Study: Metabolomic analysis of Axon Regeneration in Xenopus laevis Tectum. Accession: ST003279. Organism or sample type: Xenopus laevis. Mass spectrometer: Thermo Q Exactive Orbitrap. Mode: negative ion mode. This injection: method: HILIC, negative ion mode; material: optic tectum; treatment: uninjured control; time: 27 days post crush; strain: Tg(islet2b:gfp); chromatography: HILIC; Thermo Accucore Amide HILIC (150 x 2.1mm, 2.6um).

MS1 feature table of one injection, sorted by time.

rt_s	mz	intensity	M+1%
189	68.9944	5.4e4	-
189	174.0940	4.9e4	-
189	259.8165	4.6e4	-
189	180.8991	4.4e4	-
189	345.1837	4.0e4	20
189	231.9316	3.9e4	-
189	248.9606	3.6e4	-
189	158.8459	3.3e4	-
189	156.0559	3.3e4	-
189	144.9909	2.8e4	-
189	219.8551	2.8e4	-
189	234.9875	2.7e4	-
189	187.1065	2.4e4	-
189	298.0967	2.3e4	11
189	157.8717	2.3e4	-
189	189.9311	2.2e4	-
189	195.8153	2.0e4	-
189	146.9378	2.0e4	-
189	129.9748	1.9e4	-
189	316.9482	1.8e4	-
189	284.0812	1.8e4	-
189	178.8149	1.6e4	-
189	321.1030	1.3e4	-
189	187.0023	1.3e4	-
189	172.0934	1.3e4	-
189	264.1357	1.1e4	-
189	293.0896	1.1e4	-
189	161.8491	1.1e4	-
189	256.8221	9.8e3	-
189	264.9347	9.6e3	-
189	114.0163	9.5e3	-
189	172.1111	9.5e3	-
189	163.8463	9.2e3	-
189	311.1692	9.1e3	-
189	300.0315	8.9e3	-
189	433.2361	8.4e3	-
189	172.0948	8.4e3	-
189	179.8414	8.0e3	-
189	118.9298	7.5e3	-
189	423.2076	7.5e3	-
189	126.8800	7.5e3	-
189	265.8513	7.4e3	-
189	157.8623	7.4e3	-
189	236.9844	7.3e3	-
189	160.8385	7.3e3	-
189	169.8734	7.3e3	-
189	419.2207	7.1e3	-
189	384.9359	6.8e3	-
189	293.1763	6.8e3	-
189	254.0802	6.3e3	-
189	159.8687	6.2e3	-
189	261.1439	6.0e3	-
189	332.9224	6.0e3	-
189	194.9239	5.9e3	-
189	247.1282	5.6e3	-
189	408.1795	5.6e3	-
189	170.9435	5.5e3	-
189	789.4958	5.2e3	-
189	195.0505	4.9e3	-
189	197.8894	4.5e3	-
189	258.9161	4.3e3	-
189	188.9994	4.2e3	-
189	87.7207	4.2e3	-
189	146.9651	4.1e3	-
189	325.1075	4.0e3	-
189	146.9075	3.9e3	-
189	159.8445	3.9e3	-
189	181.8993	3.5e3	-
189	221.8421	3.5e3	-
189	387.2309	3.5e3	-
189	459.1767	3.5e3	-
193	102.9556	7.7e3	-
195	107.9927	1.9e4	-
196	173.0844	7.2e4	-
196	139.0010	1.6e4	-
196	164.0040	1.2e4	-
196	265.0194	6.2e3	-
196	150.0023	3.5e3	-
197	105.0182	2.2e4	-
197	84.9894	1.9e4	-
197	224.9825	1.7e4	-
197	179.9800	4.7e3	-
202	164.8354	6.0e4	-
202	128.9586	4.6e4	-
202	180.9725	3.8e4	-
202	186.0014	3.8e4	-
202	231.9316	3.6e4	-
202	138.8592	3.1e4	-
202	245.9473	2.7e4	-
202	180.8990	2.2e4	-
202	135.9700	2.1e4	-
202	248.9606	1.9e4	-
202	234.9876	1.7e4	-
202	158.8459	1.4e4	-
202	195.8056	1.2e4	-
202	102.9557	9.4e3	-
202	259.9632	9.3e3	-
202	134.0462	7.7e3	-
202	804.5773	5.0e3	34
202	232.9317	4.9e3	-
202	159.8685	4.7e3	-
202	288.0880	4.7e3	-
202	286.0726	4.6e3	-
202	281.9687	4.3e3	-
202	131.0350	3.8e3	-
202	103.0025	3.6e3	-
203	190.9967	3.5e3	-
205	91.0119	4.5e3	-
206	173.0844	6.7e4	-
206	172.0834	4.8e4	-
206	186.0014	3.2e4	-
206	187.1065	1.6e4	-
206	91.0109	9.2e3	-
206	90.9940	8.2e3	-
206	90.9790	7.2e3	-
206	185.0217	6.0e3	-
206	265.0193	5.3e3	-
206	776.5459	5.1e3	36
206	789.5110	4.3e3	-
206	87.7252	3.6e3	-
207	195.8057	1.5e4	-
208	82.9706	8.0e4	-
210	196.8109	5.5e4	-
210	128.9586	4.8e4	-
210	138.8592	4.3e4	-
210	105.0182	3.4e4	-
210	107.9927	3.4e4	-
210	157.8717	2.4e4	-
210	135.9700	2.4e4	-
210	189.8575	2.0e4	-
210	194.9882	1.9e4	-
210	253.8270	8.1e3	-
210	211.8306	4.2e3	-
210	131.0349	4.1e3	-
211	156.0559	3.4e4	-
211	159.8686	9.9e3	-
212	68.9944	5.2e4	-
212	144.9909	3.2e4	-
212	84.9894	1.3e4	-
212	148.9517	6.9e3	-
212	288.0868	3.8e3	-
213	136.8610	8.0e4	-
213	187.8605	5.8e4	-
213	172.0834	4.8e4	-
213	172.0841	4.6e4	-
213	218.0878	7.4e3	-
213	275.8244	7.3e3	-
213	273.8275	6.6e3	-
213	199.7994	6.3e3	-
214	112.9964	3.8e3	-
214	209.0039	3.5e3	-
215	102.9557	8.7e3	-
215	87.7216	3.7e3	-
217	172.1089	1.0e4	-
217	172.1110	1.0e4	-
217	172.1475	8.2e3	-
217	91.0114	5.7e3	-
217	174.8643	4.2e3	-
217	163.8463	3.7e3	-
218	248.9734	4.4e3	-
219	180.8991	6.4e4	-
219	257.0531	6.2e4	5
219	156.0560	5.8e4	12
219	158.8460	5.5e4	-
219	170.8703	5.0e4	-
219	125.8993	4.8e4	6
219	128.9586	4.2e4	-
219	178.8149	3.7e4	-
219	189.9311	3.6e4	-
219	146.9379	3.6e4	-
219	135.9701	3.6e4	-
219	209.8336	3.6e4	-
219	144.9909	3.4e4	-
219	386.0751	3.4e4	16
219	300.0971	3.2e4	-
219	197.8029	2.9e4	-
219	314.1127	2.7e4	-
219	197.8129	2.7e4	-
219	219.8552	2.7e4	-
219	221.8523	2.6e4	-
219	176.8167	2.5e4	-
219	139.0011	2.3e4	-
219	195.8058	2.2e4	-
219	182.8963	2.1e4	-
219	293.0897	2.0e4	-
219	159.8687	1.9e4	-
219	224.8268	1.7e4	-
219	220.8142	1.7e4	-
219	239.7604	1.6e4	-
219	126.8801	1.6e4	-
219	142.8958	1.6e4	-
219	191.8547	1.6e4	-
219	224.8035	1.6e4	-
219	204.9438	1.6e4	-
219	199.7997	1.3e4	-
219	179.9023	1.3e4	-
219	222.8297	1.2e4	-
219	177.8442	1.2e4	-
219	321.1031	1.2e4	-
219	180.8119	1.1e4	-
219	179.8415	1.1e4	-
219	202.8022	1.1e4	-
219	249.0995	1.1e4	-
219	256.8222	1.1e4	-
219	172.0270	1.0e4	-
219	188.9328	1.0e4	-
219	197.8141	1.0e4	-
219	157.8624	9.7e3	-
219	261.1441	9.4e3	-
219	382.1640	9.3e3	-
219	185.8653	9.2e3	-
219	195.8155	8.8e3	-
219	145.9409	8.5e3	-
219	161.8492	8.2e3	-
219	181.8994	8.0e3	-
219	267.9533	7.9e3	-
219	129.9749	7.7e3	-
219	223.8494	7.5e3	-
219	194.9240	7.4e3	-
219	172.0706	7.3e3	-
219	203.8441	6.9e3	-
219	118.9298	6.6e3	-
219	297.8695	6.5e3	-
219	141.8672	6.4e3	-
219	172.0997	6.3e3	-
219	159.8594	6.2e3	-
219	131.0354	6.0e3	-
219	128.8771	5.9e3	-
219	159.8781	5.8e3	-
219	261.8135	5.7e3	-
219	169.8735	5.4e3	-
219	172.0955	5.3e3	-
219	252.0144	5.2e3	-
219	138.0188	5.1e3	-
219	226.8011	4.9e3	-
219	172.0769	4.6e3	-
219	409.1919	4.6e3	-
219	172.0980	4.6e3	-
219	208.8265	4.5e3	-
219	149.0099	4.3e3	-
219	384.1610	4.2e3	-
219	267.8483	4.1e3	-
219	185.0217	3.9e3	-
219	245.7524	3.6e3	-
219	208.0593	3.5e3	-
219	195.7831	3.5e3	-
219	182.8099	3.5e3	-
220	84.9499	7.2e4	-
220	186.0015	5.7e4	-
220	218.8170	1.0e4	-
220	300.0316	8.2e3	-
220	218.0888	6.0e3	-
220	247.1283	4.8e3	-
220	222.8112	4.2e3	-
222	197.8027	1.8e4	-
223	169.8329	3.8e3	-
224	102.9557	8.3e3	-
224	94.9797	5.7e3	-
224	438.2436	3.8e3	-
225	179.9800	3.6e3	-
227	186.0014	5.1e4	-
227	158.8459	3.3e4	-
227	135.9700	2.4e4	-
227	135.0302	1.5e4	-
227	172.0625	6.5e3	-
228	128.9586	5.2e4	-
228	107.9927	4.2e4	-
228	219.8552	2.1e4	-
228	221.8523	1.7e4	-
228	137.0080	1.6e4	-
228	222.0801	1.5e4	-
228	236.0959	1.5e4	-
228	102.9557	9.4e3	-
228	88.0028	8.5e3	-
228	309.9586	7.9e3	-
232	68.9944	4.6e4	-
233	160.8428	5.5e4	-
233	180.9726	5.1e4	-
233	135.9701	4.8e4	-
233	248.9608	3.9e4	-
233	231.9317	3.8e4	-
233	166.8324	3.7e4	-
233	189.9310	3.5e4	-
233	144.9909	3.2e4	-
233	264.9348	1.2e4	-
233	128.8771	1.2e4	-
233	157.9668	8.8e3	-
233	498.2634	7.9e3	-
233	332.9227	6.6e3	-
233	178.8797	6.4e3	-
233	157.0591	6.2e3	-
233	226.8012	5.9e3	-
233	259.9633	5.2e3	-
233	405.2050	4.2e3	-
233	299.1001	4.0e3	-
234	218.0870	9.1e3	-
234	525.2822	8.7e3	-
234	218.0989	7.2e3	-
234	789.5007	4.7e3	-
235	613.3349	4.5e3	-
235	478.2943	4.5e3	-
235	91.8756	4.1e3	-
237	189.9312	8.0e4	-
237	134.8673	3.6e4	-
237	159.8688	2.8e4	-
237	245.9476	2.7e4	-
237	135.0303	2.7e4	-
237	346.1873	1.7e4	-
237	164.0041	1.6e4	-
237	112.9818	1.2e4	-
237	268.1824	1.0e4	-
237	164.9280	9.2e3	-
237	131.9894	7.3e3	-
237	251.1152	6.1e3	-
237	209.0040	6.1e3	-
237	216.1414	3.7e3	-
238	353.0765	4.0e3	-
240	157.8704	4.3e4	-
240	197.8028	4.2e4	-
240	195.8058	2.9e4	-
240	197.8895	1.0e4	-
240	138.0047	9.6e3	-
240	309.1018	8.7e3	-
240	184.0192	7.0e3	-
240	325.1079	5.0e3	-
241	232.1092	7.7e4	-
241	260.1408	7.6e4	14
241	305.9637	7.5e4	8
241	157.8715	7.5e4	-
241	246.1250	7.2e4	14
241	180.9726	6.8e4	-
241	146.9379	6.5e4	-
241	345.1839	6.5e4	-
241	421.2273	5.8e4	21
241	386.0752	5.2e4	-
241	68.9945	5.1e4	-
241	248.9607	4.8e4	-
241	178.8150	4.7e4	-
241	151.0254	4.4e4	-
241	155.9698	4.3e4	-
241	191.8547	4.3e4	-
241	219.0906	3.5e4	-
241	293.0897	3.5e4	-
241	126.9350	3.4e4	-
241	176.8168	3.3e4	-
241	298.0968	3.1e4	-
241	204.9438	3.1e4	-
241	227.7939	2.9e4	-
241	192.9285	2.5e4	-
241	264.1358	2.4e4	-
241	284.0813	2.4e4	-
241	142.8958	2.4e4	-
241	158.9779	2.3e4	-
241	185.8653	2.3e4	-
241	213.8026	2.2e4	-
241	114.0164	1.9e4	-
241	128.9320	1.9e4	-
241	145.9409	1.8e4	-
241	321.1031	1.8e4	-
241	211.8056	1.8e4	-
241	224.8268	1.8e4	-
241	222.8298	1.7e4	-
241	241.7580	1.7e4	-
241	181.8994	1.6e4	-
241	277.1309	1.6e4	-
241	540.3313	1.6e4	-
241	287.1518	1.6e4	-
241	182.9881	1.5e4	-
241	238.8583	1.5e4	-
241	287.0784	1.5e4	-
241	243.7554	1.5e4	-
241	263.1154	1.4e4	-
241	157.9669	1.4e4	-
241	159.8781	1.4e4	-
241	129.9749	1.4e4	-
241	293.1764	1.4e4	-
241	214.8798	1.3e4	-
241	188.9328	1.3e4	-
241	384.9360	1.3e4	-
241	239.7605	1.3e4	-
241	144.8940	1.2e4	-
241	194.9240	1.1e4	-
241	203.9468	1.1e4	-
241	158.0716	1.1e4	-
241	230.0074	1.0e4	-
241	117.0183	1.0e4	-
241	180.8131	1.0e4	-
241	141.8672	9.9e3	-
241	215.7997	9.3e3	-
241	130.9557	9.3e3	-
241	240.8554	9.2e3	-
241	192.0510	9.1e3	-
241	144.8928	8.4e3	-
241	302.0919	8.3e3	-
241	258.9162	8.3e3	-
241	210.8238	8.2e3	-
241	161.0715	8.2e3	-
241	275.8245	8.0e3	-
241	272.0626	7.6e3	-
241	227.1302	7.5e3	-
